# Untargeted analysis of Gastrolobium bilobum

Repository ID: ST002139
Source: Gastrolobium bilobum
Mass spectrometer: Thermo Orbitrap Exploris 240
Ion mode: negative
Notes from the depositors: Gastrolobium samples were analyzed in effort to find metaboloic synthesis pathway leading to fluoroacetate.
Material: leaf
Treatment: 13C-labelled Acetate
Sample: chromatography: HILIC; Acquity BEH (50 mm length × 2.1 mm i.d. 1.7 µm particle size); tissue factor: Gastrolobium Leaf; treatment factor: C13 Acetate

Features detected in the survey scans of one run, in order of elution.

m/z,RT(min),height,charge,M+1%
144.943,2.48,6.0e4,-,-
226.966,2.48,3.2e5,1,11
354.891,2.48,1.5e5,-,-
372.896,2.48,1.1e5,-,-
275.880,2.48,8.3e4,-,-
328.827,2.48,6.8e4,-,-
316.801,2.48,4.9e4,-,-
82.972,2.48,4.7e4,-,-
386.939,2.48,2.2e5,-,-
303.912,2.48,1.1e5,-,-
450.839,2.48,1.0e5,-,-
388.937,2.48,1.0e5,-,-
162.893,2.48,9.1e4,-,-
486.877,2.48,6.5e4,-,-
246.960,2.48,5.8e4,-,-
156.895,2.48,5.5e4,-,-
192.890,2.48,5.4e4,-,-
159.894,2.48,4.3e4,-,-
289.949,2.48,4.8e5,1,22
294.880,2.48,4.2e5,1,19
418.889,2.48,2.7e5,1,30
225.897,2.48,1.8e5,-,-
340.946,2.48,1.2e5,-,-
239.903,2.48,1.2e5,-,-
288.936,2.48,9.1e4,-,-
276.954,2.48,7.0e4,-,-
276.914,2.48,6.7e4,-,-
227.894,2.48,6.5e4,-,-
114.989,2.48,5.9e4,-,-
215.868,2.48,5.6e4,-,-
186.888,2.48,5.3e4,-,-
454.927,2.48,5.3e4,-,-
189.889,2.48,5.0e4,-,-
93.008,2.49,5.0e5,-,-
321.899,2.49,3.2e5,1,25
130.984,2.49,2.6e5,-,-
285.909,2.49,2.1e5,-,-
302.914,2.49,1.3e5,-,-
98.907,2.49,1.3e5,-,-
335.891,2.49,1.1e5,-,-
387.941,2.49,1.1e5,-,-
175.969,2.49,1.1e5,-,-
184.890,2.49,8.0e4,-,-
145.931,2.49,5.3e4,-,-
160.893,2.49,5.2e4,-,-
322.941,2.49,4.5e4,-,-
188.888,2.49,9.4e4,-,-
207.931,2.49,7.8e4,-,-
257.914,2.49,7.5e4,-,-
142.897,2.49,5.3e4,-,-
182.999,2.49,1.2e5,-,-
206.973,2.49,9.0e4,-,-
189.858,2.49,1.3e5,-,-
160.842,2.49,1.2e5,-,-
162.839,2.49,1.0e5,-,-
214.880,2.49,7.1e4,-,-
161.884,2.49,4.9e4,-,-
317.828,2.49,3.7e5,-,-
218.965,2.49,2.2e5,-,-
164.935,2.49,9.5e4,-,-
220.963,2.49,7.1e4,-,-
187.942,2.50,3.6e5,-,-
232.932,2.50,3.1e5,-,-
254.894,2.50,2.5e5,-,-
216.909,2.50,2.4e5,-,-
198.919,2.50,1.8e5,-,-
314.877,2.50,1.5e5,-,-
98.964,2.50,1.5e5,-,-
262.902,2.50,1.3e5,-,-
176.917,2.50,4.2e5,-,-
346.814,2.50,3.9e5,-,-
314.865,2.50,3.1e5,-,-
237.888,2.50,2.9e5,-,-
229.937,2.50,2.1e5,-,-
97.959,2.50,1.5e5,-,-
210.940,2.50,1.4e5,-,-
260.950,2.50,1.0e5,-,-
233.936,2.50,9.5e4,-,-
294.852,2.50,9.2e4,-,-
204.085,2.50,6.6e4,-,-
196.976,2.50,4.7e4,-,-
346.978,2.50,1.8e5,-,-
196.856,2.50,1.2e5,-,-
233.930,2.50,9.5e4,-,-
288.987,2.50,7.6e4,-,-
248.847,2.50,5.8e4,-,-
191.020,2.51,3.0e5,-,-
196.885,2.51,2.5e5,-,-
133.014,2.51,1.3e5,-,-
368.796,2.51,1.1e5,-,-
203.074,2.51,5.0e4,-,-
203.075,2.51,5.0e4,-,-
318.827,2.51,4.1e5,-,-
314.829,2.51,3.1e5,-,-
317.828,2.51,3.1e5,-,-
316.827,2.51,2.1e5,-,-
319.828,2.51,2.1e5,-,-
322.830,2.51,1.9e5,-,-
227.056,2.51,1.2e5,-,-
220.962,2.51,8.2e4,-,-
168.989,2.51,5.1e4,-,-
270.829,2.51,7.3e4,-,-
91.000,2.51,3.9e5,-,-
161.885,2.51,8.4e4,-,-
162.839,2.52,1.3e5,-,-
342.815,2.52,8.3e4,-,-
214.880,2.52,1.2e5,-,-
272.959,2.52,8.7e4,-,-
192.059,2.52,6.2e4,-,-
186.888,2.52,4.6e4,-,-
224.909,2.52,1.8e5,-,-
240.871,2.52,4.8e4,-,-
189.858,2.52,2.0e5,-,-
153.900,2.52,1.2e5,-,-
191.932,2.52,9.7e4,-,-
229.009,2.52,7.1e4,-,-
164.836,2.52,5.7e4,-,-
187.861,2.53,2.6e5,-,-
264.872,2.53,9.2e4,-,-
378.853,2.53,4.4e4,-,-
227.059,2.53,5.4e5,-,-
182.998,2.53,1.4e5,-,-
227.053,2.53,1.0e5,-,-
321.899,2.53,7.5e4,-,-
306.907,2.53,6.7e4,-,-
146.035,2.53,6.7e4,-,-
229.006,2.53,5.2e4,-,-
224.803,2.53,5.6e4,-,-
240.081,2.53,5.1e4,-,-
138.860,2.53,8.3e4,-,-
234.832,2.53,6.8e4,-,-
226.966,2.54,1.1e5,-,-
100.905,2.54,7.0e4,-,-
354.891,2.54,6.2e4,-,-
175.960,2.54,5.5e4,-,-
294.880,2.54,9.1e4,-,-
187.889,2.54,6.7e4,-,-
434.867,2.54,5.0e4,-,-
296.877,2.54,4.5e4,-,-
102.949,2.54,1.7e5,-,-
162.893,2.54,8.4e4,-,-
338.859,2.54,8.2e4,-,-
189.889,2.54,4.8e4,-,-
304.909,2.54,4.4e5,1,20
188.933,2.54,1.7e5,-,-
182.980,2.54,1.4e5,-,-
349.867,2.54,8.0e4,-,-
307.856,2.54,6.3e4,-,-
163.929,2.55,1.2e5,-,-
100.905,2.55,8.2e4,-,-
353.849,2.55,7.5e4,-,-
335.891,2.55,6.8e4,-,-
195.895,2.55,5.4e4,-,-
290.981,2.55,4.4e4,-,-
93.008,2.55,4.8e5,-,-
159.887,2.55,1.0e5,-,-
182.975,2.55,5.6e4,-,-
386.841,2.55,2.5e5,-,-
340.836,2.55,8.2e4,-,-
199.887,2.55,2.2e5,-,-
482.789,2.55,4.5e4,-,-
394.891,2.55,4.4e4,-,-
404.846,2.56,9.2e4,-,-
376.812,2.56,6.9e4,-,-
472.834,2.56,6.9e4,-,-
80.002,2.56,5.4e4,-,-
89.024,2.56,5.3e5,-,-
87.009,2.56,1.1e5,-,-
205.923,2.56,5.0e4,-,-
156.895,2.56,4.5e4,-,-
328.827,2.57,9.2e4,-,-
326.830,2.57,2.7e5,-,-
296.877,2.57,4.5e4,-,-
182.999,2.57,1.5e5,-,-
100.905,2.57,8.6e4,-,-
142.897,2.57,9.2e4,-,-
316.801,2.57,6.3e4,-,-
337.861,2.58,6.2e4,-,-
96.020,2.58,4.6e4,-,-
98.907,2.58,2.6e5,-,-
334.863,2.58,9.6e4,-,-
183.003,2.58,5.4e4,-,-
92.920,2.58,4.3e4,-,-
232.764,2.59,5.7e4,-,-
257.914,2.59,5.2e4,-,-
182.999,2.59,1.6e5,-,-
190.888,2.59,9.1e4,-,-
182.897,2.59,3.2e5,-,-
248.887,2.59,6.1e4,-,-
126.881,2.60,1.5e5,-,-
188.888,2.60,6.8e4,-,-
288.936,2.60,1.5e5,-,-
100.905,2.61,8.6e4,-,-
136.910,2.61,3.1e5,-,-
285.909,2.61,1.1e5,-,-
138.907,2.61,1.3e5,-,-
108.936,2.61,5.9e4,-,-
159.894,2.61,5.8e4,-,-
80.002,2.61,5.4e4,-,-
161.046,2.61,4.8e4,-,-
